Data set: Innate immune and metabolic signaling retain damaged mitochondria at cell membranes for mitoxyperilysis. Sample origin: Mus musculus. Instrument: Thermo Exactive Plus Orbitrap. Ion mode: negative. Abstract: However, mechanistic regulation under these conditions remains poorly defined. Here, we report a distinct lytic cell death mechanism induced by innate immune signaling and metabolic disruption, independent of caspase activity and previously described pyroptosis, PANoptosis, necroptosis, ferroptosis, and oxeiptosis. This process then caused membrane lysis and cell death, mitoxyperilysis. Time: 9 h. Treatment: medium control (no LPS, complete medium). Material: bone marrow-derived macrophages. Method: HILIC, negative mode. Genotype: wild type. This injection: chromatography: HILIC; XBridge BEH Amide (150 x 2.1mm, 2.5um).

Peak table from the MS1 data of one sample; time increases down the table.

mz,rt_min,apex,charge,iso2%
741.0667,17.78,4.6e5,-,-
823.0705,17.78,2.3e5,-,-
164.0388,17.78,2.3e5,-,-
746.0251,17.78,2.0e5,-,-
215.0100,17.78,9.0e4,-,-
168.9907,17.78,7.3e4,-,-
662.0507,17.81,8.6e5,-,-
577.0590,17.81,7.7e5,-,-
369.0218,17.81,7.4e5,-,-
249.0467,17.81,7.2e5,-,-
167.0438,17.81,6.4e5,-,-
451.0247,17.81,5.5e5,-,-
203.0205,17.81,5.2e5,-,-
659.0632,17.81,4.6e5,-,-
555.0107,17.81,4.2e5,-,-
293.0040,17.81,3.2e5,-,-
109.0407,17.81,3.1e5,-,-
228.0622,17.81,2.6e5,-,-
563.1511,17.81,2.4e5,-,-
146.0591,17.81,2.4e5,-,-
533.0272,17.81,2.4e5,-,-
144.0246,17.81,2.0e5,-,-
892.0438,17.85,8.6e5,-,-
247.9708,17.85,7.4e5,-,-
809.9560,17.85,5.5e5,-,-
533.0113,17.85,5.1e5,-,-
115.0037,17.85,4.8e5,-,-
369.0057,17.85,4.2e5,-,-
451.0090,17.85,3.9e5,1,-
615.0166,17.85,3.6e5,-,-
211.0014,17.85,3.4e5,-,-
249.9663,17.85,3.2e5,-,-
732.0800,17.85,2.6e5,-,-
493.9800,17.85,2.6e5,-,-
411.9770,17.85,2.5e5,-,-
885.5450,17.85,2.5e5,-,-
891.9598,17.85,2.2e5,-,-
844.5038,17.85,2.2e5,-,-
814.0827,17.85,1.7e5,-,-
141.0410,17.85,1.6e5,-,-
342.8953,17.89,7.4e5,-,-
272.0862,17.89,7.3e5,-,-
424.8986,17.89,7.2e5,-,-
623.9667,17.89,5.6e5,-,-
541.9612,17.89,4.8e5,-,-
588.9048,17.89,4.4e5,-,-
257.0753,17.89,4.4e5,-,-
459.9586,17.89,4.2e5,-,-
377.9561,17.89,4.1e5,-,-
242.9651,17.89,3.8e5,-,-
705.9700,17.89,3.5e5,-,-
670.9093,17.89,3.0e5,-,-
342.9787,17.89,2.3e5,-,-
320.9135,17.89,2.1e5,-,-
422.9196,17.89,2.1e5,-,-
340.9163,17.89,1.9e5,-,-
752.9149,17.89,1.6e5,-,-
762.5001,17.89,1.5e5,-,-
506.9013,17.93,6.0e5,-,-
879.0079,17.93,5.7e5,-,-
311.0149,17.93,4.8e5,-,-
497.0026,17.93,4.1e5,-,-
579.0065,17.93,4.0e5,-,-
673.9565,17.93,3.9e5,-,-
468.9457,17.93,3.7e5,-,-
414.9998,17.93,3.1e5,-,-
774.8965,17.93,2.9e5,-,-
260.8921,17.93,2.6e5,-,-
661.0103,17.93,2.6e5,-,-
591.9505,17.93,2.5e5,-,-
118.9515,17.93,2.4e5,-,-
160.9621,17.93,2.1e5,-,-
837.9647,17.93,1.9e5,-,-
161.9941,17.93,1.7e5,-,-
258.9130,17.93,1.6e5,-,-
743.0146,17.93,1.6e5,-,-
856.8996,17.93,1.6e5,-,-
329.9743,17.93,7.2e4,-,-
692.9758,17.96,9.4e5,1,-
231.0597,17.96,9.4e5,-,-
606.0741,17.96,8.2e5,-,-
797.0055,17.96,7.7e5,-,-
814.0470,17.96,6.8e5,-,-
650.0394,17.96,6.5e5,-,-
896.0510,17.96,5.9e5,-,-
140.9994,17.96,4.5e5,-,-
111.0200,17.96,4.2e5,-,-
409.9822,17.96,3.0e5,-,-
491.9850,17.96,2.6e5,-,-
573.9890,17.96,2.3e5,-,-
265.0747,17.96,2.2e5,-,-
805.5450,17.96,2.0e5,-,-
580.9600,17.96,1.5e5,-,-
85.5946,17.96,5.9e4,-,-
842.0671,18.00,8.2e5,1,-
241.0943,18.00,4.8e5,-,-
755.9604,18.00,3.3e5,-,-
538.0194,18.00,2.2e5,-,-
247.0931,18.00,2.0e5,-,-
304.9674,18.00,1.4e5,-,-
